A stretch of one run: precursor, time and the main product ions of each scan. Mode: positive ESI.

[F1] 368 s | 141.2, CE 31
109.0	100
84.1	72
85.1	21
97.0	21
127.0	21
141.2	6
58.1	5
123.1	4

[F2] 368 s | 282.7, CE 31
265.1	100
251.1	50
153.0	45
264.2	32
250.0	30
237.1	19
239.0	17
236.1	16
266.1	15
223.2	14
247.2	11
267.0	11
253.0	10
254.2	9
238.0	9
177.1	8
268.1	8
219.2	7
255.1	7
241.2	7
283.0	7
269.0	6
139.3	6
207.0	6
248.3	6
249.3	6
181.3	6
163.3	5
235.2	5
282.3	5
222.2	5
197.0	4
209.1	4
133.1	4
167.3	4
134.2	4

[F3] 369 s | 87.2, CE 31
55.1	100
69.1	56
57.2	9

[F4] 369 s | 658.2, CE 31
639.5	100
641.5	93
439.4	40
624.8	38
627.4	38
337.4	37
611.1	36
640.6	32
625.6	30
656.7	26
411.5	23
517.4	22
626.5	21
612.7	20
631.6	20
592.8	19
613.5	19
585.6	18
579.2	17
502.9	14
587.3	14
634.3	14
608.0	13
440.5	12
623.5	11
615.3	11
590.3	11
316.1	11
575.5	11
479.2	10
546.8	10
621.6	10
583.3	10
629.6	9
622.5	9
373.6	9

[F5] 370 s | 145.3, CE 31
85.1	100
127.1	44
86.1	6
103.1	5

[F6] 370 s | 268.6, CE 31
236.0	100
251.1	83
223.2	77
250.1	77
237.0	75
225.0	57
222.3	35
241.1	27
252.3	25
233.2	22
240.2	22
239.0	21
261.5	18
253.1	18
238.0	18
211.1	18
197.2	17
224.0	17
209.2	16
182.2	15
254.1	15
219.3	14
258.8	14
213.2	12
248.0	12
195.1	11
235.0	11
227.0	10
123.2	9
138.2	9
205.0	9
199.2	9
206.0	8
166.4	8
215.1	8
136.0	8

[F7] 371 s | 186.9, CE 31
169.0	100
155.0	71
168.1	51
129.1	40
154.0	27
170.1	23
141.0	16
111.1	15
140.1	14
123.2	14
127.1	14
143.1	13
126.2	10
151.1	10
110.3	7
159.1	7
145.1	6
158.1	6
128.1	6
124.2	5
142.0	5
139.3	5
99.1	5
109.1	4

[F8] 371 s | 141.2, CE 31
109.0	100
84.1	54
127.1	24
85.2	19
97.0	11
141.1	5

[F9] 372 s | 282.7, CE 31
265.2	100
153.1	69
251.0	62
264.4	62
250.0	38
237.1	25
247.1	23
223.1	20
239.1	19
255.1	15
236.2	14
282.5	14
253.1	12
267.9	11
266.9	11
252.1	11
211.2	11
225.0	10
266.1	10
254.0	8
210.1	8
177.1	8
227.2	8
220.0	8
171.0	7
152.2	7
209.0	7
238.0	7
207.1	7
241.0	7
183.1	7
233.1	7
213.2	6
169.0	5
163.3	5
181.2	5

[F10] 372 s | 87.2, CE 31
55.1	100
69.1	51
57.2	11

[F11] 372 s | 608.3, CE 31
591.4	100
590.4	100
589.4	30
559.6	10
575.1	7
558.6	7
573.6	4

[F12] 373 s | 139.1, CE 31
121.1	100
107.1	65
139.0	12
125.1	10

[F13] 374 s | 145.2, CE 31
85.1	100
127.1	47
86.1	6
103.1	5

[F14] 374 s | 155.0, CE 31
123.1	100

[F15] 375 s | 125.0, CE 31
107.1	100
93.0	11
125.1	9

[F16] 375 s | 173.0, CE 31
141.0	100

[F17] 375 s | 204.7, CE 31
186.0	100
187.1	96
161.0	88
171.9	21
173.0	20
179.0	20
170.1	19
158.1	10
160.2	10
169.2	9
177.1	9
154.1	8
149.1	8
187.9	7
168.4	6
60.2	6
176.2	6
159.1	5
145.2	5
126.2	5
175.1	5
162.0	5
84.1	4

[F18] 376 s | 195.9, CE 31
163.9	100

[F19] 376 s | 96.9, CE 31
69.0	100
79.1	45
55.4	12
97.3	12
68.0	11
79.8	5

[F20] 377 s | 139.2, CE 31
121.1	100
107.1	63
139.1	12
125.0	11

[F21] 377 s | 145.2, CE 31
127.1	100
85.1	39
99.1	21

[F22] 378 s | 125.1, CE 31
107.0	100
93.1	11
125.1	9

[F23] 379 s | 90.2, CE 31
72.2	100
62.2	20
73.2	15
61.4	12
90.4	4

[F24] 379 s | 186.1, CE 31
153.9	100
110.1	21
167.1	16
168.1	10
169.0	8
171.7	5

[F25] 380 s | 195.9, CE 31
164.1	100

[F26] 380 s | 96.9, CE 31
55.1	100
69.2	77
79.1	58
68.3	13
97.1	6

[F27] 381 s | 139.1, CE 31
121.0	100
107.1	52
139.0	11
125.0	9

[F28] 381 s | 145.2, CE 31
127.1	100
85.1	43
99.1	23

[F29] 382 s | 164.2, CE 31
132.0	100
134.0	60
118.0	23
133.1	5
150.0	5

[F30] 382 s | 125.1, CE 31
107.1	100
93.1	11
125.0	8

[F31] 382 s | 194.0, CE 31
161.9	100
149.1	13
176.1	8
147.0	8
165.0	6
175.0	6
166.0	5
148.1	4

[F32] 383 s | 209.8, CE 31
178.0	100
163.0	16
167.1	12
177.2	11
139.2	10
192.1	10
164.1	10
191.1	9
182.0	9
180.0	6
181.2	5

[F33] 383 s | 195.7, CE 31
164.0	100

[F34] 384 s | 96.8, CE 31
69.1	100
79.1	92
97.1	15
55.3	8
79.9	6
81.1	5

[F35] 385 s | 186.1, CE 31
110.1	100
167.1	93
169.1	58
168.1	49
170.1	39
154.0	31
157.2	22
140.1	19
139.2	14
153.2	13
126.1	12
143.0	11
111.1	10
158.1	9
141.1	9
138.2	8
151.2	8
123.1	7
155.0	7
120.1	6
125.4	6
144.2	5
114.1	5
142.1	4
149.1	4

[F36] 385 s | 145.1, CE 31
127.0	100
85.1	42
99.2	23

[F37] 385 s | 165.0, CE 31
133.0	100
132.0	93
134.0	57
118.0	22
149.9	5

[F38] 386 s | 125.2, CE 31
107.0	100
93.0	11
125.1	9

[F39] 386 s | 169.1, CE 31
151.0	100
141.1	45
137.0	39
123.1	14
152.1	9
140.1	8
107.1	7
109.1	4

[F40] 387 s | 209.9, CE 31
177.9	100
163.1	11
139.2	7
192.1	7
167.1	7
164.0	7
191.1	6
179.9	5
182.0	4

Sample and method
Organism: Rattus norvegicus
Instrument: Thermo Q Exactive Orbitrap
Sample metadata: material: brain tissue; method: positive mode, reversed phase C18-PFP; chromatography: Reversed phase; ACE Excel 2 C18-PFP (100 x 2.1mm, 2um)
Title: Cocaine administration and withdrawal
